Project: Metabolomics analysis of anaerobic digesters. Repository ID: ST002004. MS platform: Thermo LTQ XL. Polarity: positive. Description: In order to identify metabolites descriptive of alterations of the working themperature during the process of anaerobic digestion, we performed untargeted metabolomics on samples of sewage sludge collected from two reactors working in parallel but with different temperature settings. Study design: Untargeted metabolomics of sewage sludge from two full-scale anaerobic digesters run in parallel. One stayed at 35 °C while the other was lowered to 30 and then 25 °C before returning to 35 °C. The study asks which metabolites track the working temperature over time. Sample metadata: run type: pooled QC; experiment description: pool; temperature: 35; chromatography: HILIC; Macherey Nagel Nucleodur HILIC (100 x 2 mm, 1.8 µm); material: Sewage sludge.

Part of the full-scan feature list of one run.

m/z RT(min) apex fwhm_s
405.357 0.63 1.8e4 5
526.518 0.63 1.7e4 5
512.502 0.63 1.4e4 5
305.268 0.63 1.0e4 10
432.238 0.64 3.1e5 5
415.211 0.64 2.7e5 5
336.311 0.64 9.8e4 5
466.409 0.64 4.6e4 8
377.326 0.64 4.3e4 8
473.264 0.64 2.5e4 3
228.232 0.64 2.0e4 5
249.206 0.64 1.8e4 5
453.167 0.64 1.7e4 5
308.279 0.64 1.7e4 5
291.253 0.64 1.4e4 11
293.105 0.64 1.3e4 5
538.466 0.64 1.1e4 5
596.508 0.64 9.1e3 6
357.311 0.66 1.3e5 5
445.233 0.66 4.8e4 10
524.450 0.66 2.9e4 6
228.962 0.66 1.7e4 13
105.070 0.66 1.4e4 4
209.153 0.66 1.2e4 14
380.337 0.67 8.2e4 5
394.352 0.67 5.5e4 7
363.310 0.67 5.2e4 5
425.135 0.67 4.6e4 6
452.394 0.67 3.4e4 12
216.159 0.67 3.2e4 6
570.544 0.67 3.2e4 4
584.560 0.67 2.7e4 5
369.169 0.67 1.6e4 6
291.216 0.67 1.6e4 4
281.102 0.67 1.4e4 5
366.285 0.67 1.3e4 6
233.174 0.67 1.2e4 5
211.169 0.67 9.3e3 6
215.083 0.67 8.5e3 5
105.042 0.67 8.4e3 13
258.243 0.69 3.9e5 5
228.196 0.69 1.4e5 5
352.305 0.69 1.9e4 5
424.327 0.69 1.6e4 5
556.529 0.69 1.4e4 6
474.248 0.69 1.4e4 8
335.279 0.69 1.4e4 7
133.027 0.69 1.2e4 13
582.493 0.69 1.1e4 7
268.227 0.69 1.0e4 10
640.535 0.69 1.0e4 4
120.055 0.69 9.2e3 5
319.263 0.69 9.0e3 12
245.988 0.69 8.2e3 10
214.180 0.70 2.2e4 7
237.102 0.70 2.0e4 5
482.368 0.70 1.9e4 6
221.174 0.70 1.9e4 5
488.336 0.70 9.0e3 6
243.170 0.72 6.0e4 5
568.477 0.72 2.2e4 5
279.216 0.72 1.7e4 5
287.058 0.72 1.6e4 5
453.398 0.72 1.1e4 9
235.190 0.72 1.1e4 10
283.069 0.72 8.8e3 5
315.232 0.72 8.7e3 13
253.162 0.72 8.7e3 9
207.159 0.73 1.4e5 5
438.378 0.73 5.2e4 7
244.227 0.73 4.6e4 5
224.185 0.73 3.3e4 5
510.436 0.73 2.9e4 10
249.170 0.73 2.6e4 7
295.120 0.73 1.6e4 7
273.261 0.73 1.3e4 4
166.974 0.73 1.3e4 25
276.196 0.73 1.0e4 4
714.537 0.73 9.1e3 5
59.060 0.75 2.5e5 8
424.363 0.75 1.2e5 5
231.159 0.75 3.9e4 9
490.352 0.75 3.4e4 5
191.127 0.75 2.5e4 5
266.196 0.75 1.4e4 5
200.164 0.75 1.1e4 5
410.348 0.75 9.8e3 5
345.167 0.75 9.5e3 4
324.238 0.76 4.7e4 5
382.280 0.76 4.5e4 7
286.237 0.76 4.4e4 5
396.332 0.76 2.9e4 4
115.075 0.76 1.6e4 9
186.148 0.76 1.3e4 4
144.982 0.78 2.8e5 5
288.253 0.78 2.7e5 4
159.043 0.78 4.1e4 7
540.410 0.78 3.6e4 4
496.420 0.78 3.4e4 4
498.363 0.78 3.4e4 8
440.321 0.78 3.2e4 7
598.451 0.78 2.7e4 8
569.431 0.78 2.5e4 4
656.494 0.78 2.3e4 5
142.016 0.78 2.0e4 6
511.389 0.78 2.0e4 4
227.164 0.78 1.6e4 7
162.946 0.78 8.5e3 8
103.955 0.78 8.2e3 11
271.165 0.79 1.2e5 3
468.389 0.79 1.1e5 3
146.980 0.79 9.7e4 6
482.405 0.79 7.8e4 4
554.462 0.79 3.1e4 4
111.066 0.79 2.1e4 14
284.258 0.79 1.7e4 5
298.274 0.79 1.6e4 5
359.258 0.79 1.0e4 5
309.227 0.81 2.6e5 4
193.143 0.81 2.6e5 3
500.379 0.81 2.0e5 3
442.337 0.81 1.9e5 3
295.226 0.81 1.6e5 4
384.295 0.81 1.5e5 4
297.242 0.81 1.4e5 4
512.415 0.81 1.3e5 3
558.420 0.81 1.2e5 3
367.269 0.81 1.1e5 4
616.463 0.81 1.1e5 4
549.415 0.81 1.1e5 3
607.458 0.81 1.0e5 3
293.211 0.81 8.4e4 3
526.431 0.81 8.0e4 4
311.222 0.81 7.5e4 4
570.456 0.81 7.0e4 3
287.117 0.81 6.6e4 8
192.138 0.81 6.5e4 8
546.399 0.81 6.1e4 4
491.374 0.81 5.6e4 3
578.938 0.81 4.6e4 3
540.446 0.81 3.3e4 4
615.453 0.81 3.2e4 4
673.496 0.81 2.4e4 5
324.069 0.82 8.7e4 6
732.548 0.82 7.3e4 4
284.222 0.82 6.8e4 4
644.495 0.82 6.8e4 5
295.211 0.82 5.6e4 4
590.426 0.82 4.7e4 4
790.590 0.82 4.1e4 4
614.484 0.82 4.0e4 4
458.332 0.82 3.7e4 3
516.373 0.82 3.4e4 5
281.195 0.82 1.8e4 4
140.002 0.82 1.7e4 6
66.149 0.82 1.5e4 5
81.044 0.82 1.4e4 8
165.112 0.82 1.4e4 6
226.180 0.82 1.2e4 6
244.191 0.84 5.8e4 4
114.091 0.84 5.0e4 4
614.446 0.84 4.6e4 4
444.316 0.84 3.3e4 3
328.321 0.84 2.5e4 4
527.384 0.84 2.2e4 5
242.175 0.84 1.8e4 4
268.097 0.84 1.7e4 9
672.490 0.84 1.4e4 10
513.369 0.84 1.1e4 7
300.289 0.85 2.5e5 4
286.274 0.85 6.0e4 4
287.116 0.85 4.7e4 6
556.405 0.85 4.4e4 4
316.284 0.85 3.5e4 7
118.086 0.85 2.6e4 14
246.206 0.85 2.1e4 9
165.109 0.85 2.0e4 8
386.274 0.85 1.5e4 4
413.249 0.85 1.4e4 4
267.180 0.85 1.3e4 5
430.302 0.85 1.0e4 4
258.242 0.87 2.1e5 5
406.202 0.87 2.1e5 6
326.378 0.87 6.8e4 5
118.086 0.87 2.9e4 9
209.138 0.87 1.2e4 6
504.300 0.87 8.4e3 4
242.284 0.90 2.4e5 5
332.331 0.90 1.5e4 6
123.091 0.91 1.2e5 10
304.299 0.91 9.7e4 6
101.071 0.91 4.7e4 9
287.117 0.91 3.7e4 13
270.315 0.91 1.5e4 8
356.352 0.91 1.3e4 13
81.044 0.91 9.3e3 41
358.368 0.93 2.5e4 6
268.103 0.93 8.8e3 5
124.086 0.96 1.9e4 18
227.175 0.97 3.6e4 19
